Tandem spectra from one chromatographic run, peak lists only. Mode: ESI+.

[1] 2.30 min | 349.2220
91.0569,0.617
128.0652,0.832
129.0731,0.834
141.0739,0.882
143.0873,0.404
153.0731,0.423
155.0892,0.796
165.0747,0.698
166.0792,0.389
167.0894,1.000
169.1039,0.535
179.0891,0.378
181.1043,0.584
195.1210,0.435

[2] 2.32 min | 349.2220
91.0564,0.466
105.0741,0.404
128.0661,0.623
129.0721,0.955
141.0728,0.615
143.0877,0.386
153.0724,0.551
155.0894,0.833
165.0727,0.793
167.0894,1.000
168.0955,0.444
169.1049,0.741
181.1052,0.562
183.1213,0.419

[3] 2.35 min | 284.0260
70.0676,0.093
88.0243,0.091
105.0719,0.218
116.0565,0.095
117.0614,0.138
119.0923,0.093
128.0635,0.087
129.0680,0.099
149.1116,0.128
156.1439,1.000
158.1010,0.108
159.9895,0.100
171.1068,0.093
198.9310,0.210

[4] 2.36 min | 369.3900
83.0556,0.048
95.0886,0.059
97.0234,0.044
98.0588,0.068
109.1032,0.044
128.0681,0.045
144.0481,0.090
146.0925,0.146
167.0879,0.040
232.1180,0.066
324.3315,1.000
325.3316,0.123
326.3333,0.041

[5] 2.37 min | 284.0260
88.0241,0.166
95.0668,0.065
116.0550,0.146
122.1010,0.098
133.0658,0.100
142.0311,0.172
156.1371,1.000
157.1450,0.142
160.0944,0.061
171.1181,0.089
184.1144,0.105
187.1359,0.063
198.9319,0.109
202.1330,0.061

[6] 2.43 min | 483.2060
128.0644,0.043
134.0984,0.057
180.0888,0.205
214.1075,0.044
229.0767,0.042
229.1404,0.047
235.1320,0.083
305.1566,0.044
317.2021,0.058
334.0159,0.057
337.2050,0.049
393.2914,0.063
428.2286,0.049
483.2053,1.000

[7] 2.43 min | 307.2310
67.0546,0.104
93.0759,0.065
109.0671,0.130
165.1303,0.048
209.8787,1.000
210.8836,0.134
227.8899,0.360
228.0223,0.041

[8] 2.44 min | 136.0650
65.0163,0.065
77.0421,0.058
80.9768,0.056
91.0605,0.160
92.0266,0.300
92.0345,0.122
94.0413,0.054
107.0542,0.166
119.0392,1.000
120.0594,0.060
136.0660,0.158

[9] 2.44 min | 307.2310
95.0524,0.052
109.0684,0.195
165.1250,0.091
165.1425,0.055
198.9339,0.052
207.8805,0.044
209.8783,1.000
210.8842,0.103
227.8874,0.317
228.8944,0.098
250.9034,0.068
268.9096,0.053

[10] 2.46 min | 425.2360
115.0545,0.162
117.0649,0.169
136.0645,0.272
160.0641,0.191
173.0993,0.230
190.1325,0.151
191.1131,0.459
251.1285,0.221
257.1291,0.171
259.1054,0.302
263.1504,0.162
407.2366,0.167
410.1956,0.482
425.2410,1.000

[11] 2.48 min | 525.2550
91.0559,0.041
363.1988,0.101
407.2260,1.000
408.2296,0.232

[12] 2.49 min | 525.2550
363.1982,0.131
407.2251,1.000
408.2290,0.248

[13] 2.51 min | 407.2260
95.0847,0.365
108.0861,0.302
116.0514,0.658
117.0729,0.440
130.0702,0.316
143.0864,0.618
153.0746,0.267
168.0951,0.262
195.1031,0.609
198.1390,0.280
217.1251,0.280
248.0837,0.742
352.2657,0.959
407.2280,1.000

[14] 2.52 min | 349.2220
91.0568,0.502
128.0654,0.514
129.0725,0.690
141.0732,0.698
153.0727,0.483
154.0801,0.317
155.0892,0.793
165.0738,0.548
166.0808,0.365
167.0902,1.000
168.0954,0.336
169.1040,0.480
179.0885,0.448
181.1047,0.743

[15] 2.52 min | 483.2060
105.0723,0.345
129.0722,0.342
153.0745,0.354
154.0814,0.466
155.0880,0.578
157.1040,0.303
167.0910,1.000
169.1047,0.337
178.0815,0.490
181.1057,0.668
193.1045,0.505
195.1217,0.320
205.1069,0.332
209.1367,0.307

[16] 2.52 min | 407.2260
70.0628,0.322
83.0511,0.359
106.0760,0.332
120.0865,0.259
165.0741,0.385
173.1274,0.298
181.0907,0.348
193.1040,0.349
221.1375,0.395
241.0806,0.206
273.1561,0.219
352.2778,0.246
363.2037,0.239
407.2233,1.000

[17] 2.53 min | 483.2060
129.0729,0.612
131.0880,0.356
141.0751,0.476
153.0715,0.387
155.0887,0.965
167.0899,1.000
169.1036,0.569
178.0786,0.490
179.0878,0.438
181.1043,0.576
193.1053,0.696
207.1184,0.363
221.0971,0.590
221.1379,0.315

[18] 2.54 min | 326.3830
116.0552,0.068
149.9446,0.026
184.2082,0.036
186.2247,0.597
187.2283,0.061
209.8777,0.183
227.8880,0.133
245.8944,0.026
326.3829,1.000

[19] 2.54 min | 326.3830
88.0252,0.048
116.0565,0.121
186.2259,0.617
187.2263,0.027
209.8780,0.286
227.8870,0.094
326.3838,1.000

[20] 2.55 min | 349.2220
91.0568,0.414
117.0732,0.304
128.0663,0.510
129.0726,0.675
141.0733,0.695
153.0722,0.512
155.0884,0.770
165.0740,0.499
166.0801,0.398
167.0890,1.000
169.1048,0.475
179.0903,0.325
181.1053,0.656
195.1214,0.305

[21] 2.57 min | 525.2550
363.1995,0.120
407.2253,1.000
408.2302,0.236

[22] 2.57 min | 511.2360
91.0576,0.041
217.1240,0.046
363.1993,0.123
407.2266,1.000
408.2292,0.283

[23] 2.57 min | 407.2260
120.0794,0.126
133.0728,0.178
154.0799,0.213
165.0708,0.144
206.1137,0.124
213.0916,0.112
214.0826,0.156
225.0991,0.219
243.1042,0.116
257.1283,0.180
352.2774,0.146
363.2081,0.114
364.2028,0.158
407.2278,1.000

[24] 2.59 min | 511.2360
363.2001,0.142
407.2257,1.000
408.2302,0.263

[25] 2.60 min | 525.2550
91.0587,0.047
241.0910,0.047
363.1974,0.106
364.2012,0.054
407.2251,1.000
408.2274,0.220

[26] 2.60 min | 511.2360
217.1229,0.045
363.1989,0.151
407.2258,1.000
408.2299,0.265

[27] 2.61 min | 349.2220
91.0561,0.469
128.0655,0.427
129.0724,0.589
141.0737,0.783
153.0735,0.460
155.0893,0.672
165.0732,0.545
166.0820,0.377
167.0891,1.000
169.1054,0.464
179.0902,0.369
181.1048,0.700
193.1064,0.388
195.1203,0.351

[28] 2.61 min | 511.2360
363.1997,0.105
407.2255,1.000
408.2279,0.254

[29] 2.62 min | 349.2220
91.0569,0.392
115.0567,0.368
128.0655,0.466
129.0731,0.600
131.0889,0.389
141.0728,0.676
153.0730,0.515
155.0895,0.748
165.0737,0.482
167.0892,1.000
168.0950,0.398
169.1050,0.567
179.0888,0.456
181.1050,0.752

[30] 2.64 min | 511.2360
363.2008,0.126
407.2259,1.000
408.2286,0.284

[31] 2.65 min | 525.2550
91.0559,0.076
93.0710,0.060
117.0741,0.107
144.0868,0.041
145.1047,0.049
165.0653,0.083
315.1756,0.043
363.1980,0.166
407.2267,1.000
408.2255,0.326

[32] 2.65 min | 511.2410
91.0570,0.046
105.0708,0.056
129.0743,0.045
143.0947,0.050
181.1081,0.046
217.1226,0.052
241.1004,0.046
363.1982,0.162
364.1971,0.040
407.2266,1.000
408.2203,0.125
409.2307,0.060
468.2683,0.043

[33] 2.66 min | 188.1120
69.0358,0.055
91.0573,0.865
92.0606,0.107
110.0633,1.000
111.0659,0.079
188.1140,0.069

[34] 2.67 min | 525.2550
91.0562,0.113
117.0743,0.049
174.1296,0.066
224.1374,0.065
235.1304,0.043
236.1242,0.042
363.2005,0.089
407.2235,1.000
408.2319,0.183
409.2245,0.052
423.2240,0.106

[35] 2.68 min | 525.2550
105.0732,0.069
128.0658,0.080
129.0769,0.098
132.0946,0.066
146.1010,0.063
166.0751,0.054
213.0971,0.061
218.1284,0.063
363.1979,0.146
392.2739,0.081
407.2246,1.000
408.2317,0.220
408.3748,0.064
409.2339,0.078

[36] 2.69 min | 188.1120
65.0405,0.044
91.0571,0.809
92.0633,0.126
106.0728,0.116
110.0623,1.000
128.0690,0.069
131.9457,0.055
144.0510,0.088
144.0883,0.046
151.0541,0.053
185.1379,0.045
188.1103,0.050

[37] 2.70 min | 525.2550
79.0524,0.086
127.0522,0.088
131.0918,0.077
183.1225,0.065
210.1444,0.133
213.0858,0.069
363.1921,0.176
364.2120,0.086
407.2234,1.000
407.7868,0.149
408.2323,0.156
423.2214,0.080
425.8107,0.086
446.7972,0.086

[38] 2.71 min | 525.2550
93.0708,0.082
107.0911,0.076
117.0732,0.077
148.0254,0.090
167.0909,0.061
169.1083,0.141
178.0742,0.090
183.1096,0.162
221.1628,0.082
363.2039,0.210
399.3929,0.068
407.2236,1.000
408.2371,0.151
427.8128,0.098

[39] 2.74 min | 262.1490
186.0964,0.143
187.1023,0.167
188.1088,0.041
203.1338,0.136
232.1011,0.101
246.1171,1.000
247.1232,0.339
262.1494,0.256

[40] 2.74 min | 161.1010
77.0414,0.396
91.0578,0.464
103.0569,0.371
105.0727,0.506
115.0583,0.337
117.0720,0.282
121.0675,0.488
127.0572,0.334
128.0644,0.302
129.0669,0.115
131.0520,1.000
145.0691,0.547
146.0759,0.448
161.1010,0.093

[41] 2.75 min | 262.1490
186.0958,0.125
187.1025,0.203
203.1342,0.123
232.1011,0.146
246.1168,1.000
247.1230,0.318
262.1501,0.314

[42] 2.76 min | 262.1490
173.0865,0.057
186.0950,0.125
187.1031,0.189
188.1128,0.046
203.1338,0.128
232.1011,0.147
246.1173,1.000
247.1236,0.312
262.1499,0.257

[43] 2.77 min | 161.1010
77.0407,0.333
91.0579,0.527
93.0717,0.103
103.0575,0.404
105.0732,0.706
115.0589,0.380
117.0738,0.296
121.0683,0.503
127.0576,0.387
128.0655,0.348
131.0516,1.000
132.0592,0.110
145.0690,0.695
146.0758,0.500

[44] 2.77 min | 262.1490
146.1000,0.069
186.0957,0.097
187.1031,0.145
203.1348,0.163
232.1026,0.100
246.1177,1.000
247.1238,0.314
248.1261,0.044
262.1491,0.279

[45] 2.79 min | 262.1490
111.0599,0.073
117.0763,0.067
146.0992,0.092
186.0965,0.125
187.1026,0.134
202.1321,0.069
203.1359,0.091
206.0811,0.061
232.0984,0.127
233.1041,0.076
246.1164,1.000
247.1223,0.309
248.1282,0.091
262.1497,0.312

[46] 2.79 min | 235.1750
70.0674,0.080
82.0567,0.245
83.0626,0.173
91.0586,0.096
93.0487,0.303
104.9617,0.086
110.0741,1.000
111.0869,0.082
121.0748,0.086
132.9073,0.155
154.0748,0.088
162.1126,0.139
165.0775,0.100
167.9920,0.102

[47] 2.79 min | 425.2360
136.0603,0.236
136.0695,0.114
157.0952,0.119
184.1180,0.150
211.0013,0.119
212.0748,0.105
214.0932,0.121
216.0725,0.138
259.1027,0.323
260.8830,0.107
289.1436,0.117
290.1363,0.286
407.2187,0.109
425.2348,1.000

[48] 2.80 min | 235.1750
70.0651,0.101
81.0478,0.106
83.0620,0.353
92.0555,0.128
93.0496,0.189
103.0583,0.078
104.9609,0.132
110.0753,1.000
123.0971,0.100
132.9082,0.119
133.9155,0.167
153.0757,0.096
167.0881,0.228
178.0795,0.204

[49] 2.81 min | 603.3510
164.1100,0.043
204.1031,0.094
288.1608,0.252
289.1589,0.190
380.2253,1.000
381.2253,0.156
390.0765,0.047
481.2688,0.045
511.2843,0.045
512.2966,0.051
585.3420,0.048

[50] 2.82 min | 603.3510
122.0717,0.049
197.1290,0.073
204.1006,0.214
230.0821,0.046
286.2092,0.053
288.1656,0.242
289.1672,0.114
352.1608,0.080
379.2510,0.046
380.2255,1.000
381.2287,0.226
493.3463,0.064
511.2816,0.142
512.2967,0.047

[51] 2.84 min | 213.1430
80.0541,0.107
94.0707,0.043
95.0662,0.054
96.0808,0.051
107.0625,0.079
121.0793,0.644
122.0870,1.000
123.0914,0.063

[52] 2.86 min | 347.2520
91.0564,0.048
118.0687,0.101
132.0836,0.414
134.1025,0.052
142.0808,0.048
144.0863,0.131
145.0923,0.084
155.0867,0.060
158.1014,0.153
159.1072,0.069
174.1310,1.000
175.1348,0.114
317.2110,0.054
347.2527,0.132

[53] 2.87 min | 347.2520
117.0575,0.049
118.0673,0.110
131.0764,0.041
132.0831,0.178
141.0742,0.054
144.0850,0.120
145.0908,0.097
158.0982,0.082
159.1093,0.082
174.1318,1.000
175.1366,0.087
317.2049,0.055
347.2545,0.085

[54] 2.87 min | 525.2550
91.0554,0.041
174.1329,0.072
363.1846,0.110
407.2258,1.000
408.2285,0.237

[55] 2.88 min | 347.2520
118.0682,0.104
128.0640,0.080
132.0851,0.304
141.0720,0.049
144.0841,0.178
145.0913,0.122
155.0898,0.061
158.0993,0.106
159.1069,0.083
165.0708,0.060
167.0878,0.050
174.1320,1.000
175.1340,0.106
347.2544,0.110

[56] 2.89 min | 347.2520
91.0594,0.067
132.0846,0.266
144.0848,0.108
145.0906,0.093
146.0987,0.062
158.0996,0.115
159.1078,0.069
167.0890,0.088
169.1047,0.076
174.1311,1.000
175.1319,0.102
181.1057,0.093
317.2029,0.071
347.2555,0.099

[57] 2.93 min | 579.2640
195.0305,0.103
363.1987,0.051
407.2256,1.000
408.2282,0.199

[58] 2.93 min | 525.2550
77.0414,0.054
91.0565,0.105
107.0498,0.061
179.9902,0.054
183.1018,0.065
211.1503,0.060
214.0957,0.079
241.0935,0.098
363.1827,0.056
363.2058,0.065
389.2180,0.060
407.2260,1.000
408.2281,0.203
409.2335,0.270

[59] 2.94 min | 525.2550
95.0886,0.061
133.0387,0.066
133.1062,0.064
141.0171,0.068
174.1306,0.148
199.1353,0.088
228.2250,0.131
356.1399,0.069
356.1628,0.064
407.2289,1.000
408.2294,0.391
409.2349,0.180
410.2516,0.071
436.2139,0.078

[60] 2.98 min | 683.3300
96.0917,0.057
130.0764,0.055
136.1181,0.150
149.1344,0.046
195.0904,0.048
196.2007,0.069
217.0333,0.056
443.3979,0.048
521.3467,0.065
538.6688,0.055
553.3014,0.053
619.3230,0.057
668.2909,0.067
683.3229,1.000

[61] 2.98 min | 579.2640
124.0793,0.107
128.0669,0.049
171.0941,0.051
182.1183,0.053
195.0285,0.076
195.1228,0.059
213.0291,0.077
224.1179,0.055
226.1671,0.062
241.0859,0.069
287.1354,0.053
407.2235,1.000
408.2084,0.074
408.2326,0.284

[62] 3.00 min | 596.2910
212.0567,0.130
214.1641,0.042
217.1238,0.152
242.0857,0.042
407.2257,1.000
408.2313,0.183
409.3051,0.043
457.2594,0.062
519.7556,0.052

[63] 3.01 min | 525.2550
91.0573,0.080
105.0753,0.040
129.0727,0.042
155.0840,0.042
363.1984,0.102
407.2249,1.000
408.2271,0.162
409.2408,0.042

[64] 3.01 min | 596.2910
157.1065,0.049
171.1218,0.090
210.9588,0.100
212.0624,0.104
241.0878,0.092
407.2236,1.000
408.2314,0.144
409.2260,0.045

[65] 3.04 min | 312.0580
116.0570,1.000
130.0733,0.096
132.0807,0.087
158.0966,0.129
167.1082,0.209
171.1004,0.167
174.1324,0.191
175.1346,0.137
182.9349,0.070
186.1339,0.096
209.8754,0.124
210.8804,0.225
211.8774,0.378
228.8840,0.134

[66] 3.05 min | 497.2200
117.0688,0.090
136.0684,0.064
161.1111,0.111
162.1118,0.072
187.0861,0.078
328.1039,0.070
333.1348,0.099
351.2097,0.068
369.2487,0.111
422.8202,0.070
432.4218,0.191
434.1659,0.074
449.9486,0.209
497.2250,1.000

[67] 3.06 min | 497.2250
145.0719,0.084
149.0998,0.113
161.0969,0.068
162.1056,0.105
162.1136,0.078
162.1229,0.067
175.1338,0.186
198.0947,0.073
223.1701,0.058
239.1032,0.074
294.1088,0.050
350.3240,0.081
407.2472,0.073
497.2191,1.000

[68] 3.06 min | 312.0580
59.9956,0.064
70.0628,0.042
88.0244,0.948
89.0295,0.049
116.0563,1.000
117.0585,0.205
144.0844,0.075
209.8757,0.067
210.8791,0.186
211.8797,0.060

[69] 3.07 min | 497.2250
107.0844,0.077
111.0592,0.166
112.1109,0.071
123.0445,0.054
139.0271,0.255
161.1089,0.085
174.1335,0.147
188.1009,0.056
198.0960,0.085
296.2025,0.059
299.1671,0.056
391.4637,0.057
436.2982,0.108
497.2200,1.000

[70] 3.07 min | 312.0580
59.9939,0.167
82.0667,0.085
88.0258,1.000
88.0611,0.100
89.0275,0.164
116.0557,0.891
117.0587,0.081
128.0504,0.092
170.1039,0.097
182.1026,0.089
200.0888,0.078
206.7953,0.085
210.8814,0.297
211.8741,0.208

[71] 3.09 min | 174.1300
77.0430,0.134
91.0576,0.088
106.0748,0.089
115.0525,0.181
115.0587,0.133
115.0661,0.093
117.0577,0.315
118.0695,0.243
128.0669,0.151
130.0679,0.302
132.0886,0.086
143.0763,0.156
144.0857,1.000
158.1043,0.197

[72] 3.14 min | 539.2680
91.0568,0.103
110.0874,0.059
213.0891,0.041
231.1335,0.178
241.0853,0.217
290.2128,0.043
304.1690,0.046
347.1678,0.041
347.2215,0.057
377.2171,0.122
403.2497,0.040
421.2415,1.000
422.2453,0.324
528.3615,0.048

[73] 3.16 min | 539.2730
146.1105,0.099
169.1043,0.046
231.1391,0.087
377.2181,0.128
421.2411,1.000
422.2446,0.309

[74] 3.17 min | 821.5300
259.1198,0.017
303.1503,0.047
347.1745,0.083
349.1867,0.018
391.1994,0.144
392.2105,0.019
393.2091,0.022
435.2256,0.155
436.2366,0.016
479.2531,0.102
481.2675,0.029
523.2804,0.038
541.3788,0.018
821.5334,1.000

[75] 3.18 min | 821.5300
215.0959,0.012
259.1202,0.030
303.1479,0.142
347.1712,0.137
391.1989,0.125
392.2012,0.024
435.2241,0.155
436.2291,0.020
479.2474,0.086
523.2850,0.040
524.2840,0.026
585.3987,0.022
611.3447,0.018
821.5322,1.000

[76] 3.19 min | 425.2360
107.0872,0.061
151.0798,0.059
175.8940,0.060
177.0977,0.048
205.0886,0.054
231.1409,0.094
259.0991,0.537
260.1042,0.055
300.1679,0.057
301.1862,0.062
313.1824,0.054
335.1988,0.062
340.1584,0.052
425.2319,1.000

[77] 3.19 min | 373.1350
135.0465,0.052
183.0333,0.119
211.0259,0.072
271.0672,0.071
297.0821,0.108
299.0666,0.043
300.0684,0.144
315.0943,0.043
328.0659,0.102
343.0868,1.000
344.0920,0.149

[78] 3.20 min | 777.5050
259.1245,0.068
261.1353,0.027
303.1474,0.130
304.1517,0.022
347.1739,0.156
349.1866,0.018
391.1996,0.152
392.2046,0.023
393.2112,0.022
435.2265,0.147
437.2315,0.040
479.2532,0.084
480.2582,0.018
777.5070,1.000

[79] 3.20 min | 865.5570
259.1187,0.019
303.1430,0.080
347.1743,0.118
348.1729,0.015
391.2008,0.070
393.2126,0.015
435.2288,0.101
436.2297,0.022
437.2361,0.010
479.2518,0.074
523.2773,0.050
543.3223,0.011
585.4023,0.015
865.5592,1.000

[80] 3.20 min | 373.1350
183.0349,0.182
211.0213,0.067
211.0356,0.080
271.0654,0.149
285.0536,0.075
297.0818,0.099
300.0674,0.131
315.0897,0.067
328.0696,0.079
343.0859,1.000
344.0865,0.119

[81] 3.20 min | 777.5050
259.1183,0.073
303.1463,0.085
305.1590,0.018
347.1735,0.169
348.1766,0.018
349.1823,0.015
391.2004,0.173
392.1899,0.029
435.2256,0.112
436.2291,0.024
479.2482,0.052
567.2734,0.015
568.3073,0.021
777.5074,1.000

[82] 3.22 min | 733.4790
215.0965,0.033
259.1212,0.135
303.1471,0.164
304.1520,0.036
305.1625,0.033
347.1754,0.243
348.1790,0.031
349.1908,0.024
391.1976,0.206
392.2042,0.034
435.2245,0.165
436.2281,0.028
437.2353,0.025
733.4804,1.000

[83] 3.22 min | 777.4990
215.0943,0.019
259.1196,0.063
303.1455,0.112
347.1744,0.116
348.1785,0.026
349.1875,0.024
391.2002,0.136
392.2054,0.030
393.2123,0.020
435.2242,0.096
436.2351,0.032
479.2518,0.035
585.4079,0.023
777.5066,1.000

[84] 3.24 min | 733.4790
215.0910,0.027
259.1202,0.108
303.1475,0.194
304.1528,0.024
305.1651,0.021
347.1734,0.198
349.1921,0.022
391.2011,0.206
392.2028,0.021
393.2089,0.024
435.2267,0.086
436.2275,0.021
523.2803,0.042
733.4786,1.000

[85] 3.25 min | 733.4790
259.1203,0.131
261.1351,0.027
303.1465,0.181
304.1539,0.031
305.1623,0.047
347.1711,0.225
349.1876,0.029
391.2020,0.154
392.1982,0.038
393.2124,0.048
435.2264,0.070
523.2735,0.097
525.2875,0.037
733.4797,1.000

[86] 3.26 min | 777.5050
259.1191,0.052
303.1491,0.110
347.1732,0.168
348.1771,0.023
349.1876,0.030
391.1994,0.130
392.2096,0.018
393.2164,0.020
435.2256,0.127
436.2316,0.015
437.2409,0.020
479.2523,0.061
497.3452,0.020
777.5063,1.000

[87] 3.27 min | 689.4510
136.0674,0.030
215.0908,0.085
259.1212,0.212
261.1335,0.057
303.1460,0.272
305.1612,0.039
347.1724,0.324
348.1762,0.030
349.1911,0.051
391.2025,0.189
392.2010,0.027
393.2136,0.034
479.2517,0.099
689.4543,1.000

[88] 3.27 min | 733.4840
215.0946,0.029
259.1209,0.105
261.1345,0.017
303.1471,0.150
305.1648,0.030
347.1733,0.211
349.1830,0.031
391.2007,0.170
392.2071,0.050
393.2137,0.027
435.2245,0.150
523.2857,0.044
524.2724,0.017
733.4804,1.000

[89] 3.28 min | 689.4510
136.0658,0.036
215.0916,0.034
259.1197,0.242
261.1378,0.028
303.1470,0.247
305.1653,0.051
347.1736,0.198
348.1821,0.057
349.1898,0.051
391.2015,0.192
392.2010,0.057
393.2134,0.063
479.2541,0.179
689.4531,1.000

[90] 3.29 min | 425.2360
95.0871,0.143
136.0658,0.166
182.2315,0.168
194.1005,0.151
205.0813,0.246
209.0900,0.224
210.0990,0.193
213.0963,0.174
217.1254,0.160
252.1083,0.213
259.1019,0.991
260.1388,0.174
268.1227,0.143
425.2314,1.000

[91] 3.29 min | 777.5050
259.1201,0.039
303.1441,0.118
307.1701,0.023
347.1725,0.124
348.1763,0.039
391.1990,0.144
435.2239,0.097
479.2497,0.077
497.3578,0.021
523.2828,0.054
567.2977,0.068
568.2999,0.027
762.7288,0.025
777.5046,1.000

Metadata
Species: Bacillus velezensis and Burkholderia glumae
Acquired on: Xevo G2 Q-Tof
Preparation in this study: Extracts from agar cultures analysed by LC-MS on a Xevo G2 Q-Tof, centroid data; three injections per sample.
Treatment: co-culture with B. glumae
Setting: co-culture zone, B. velezensis side
Title: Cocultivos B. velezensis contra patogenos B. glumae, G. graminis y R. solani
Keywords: coculture
MassIVE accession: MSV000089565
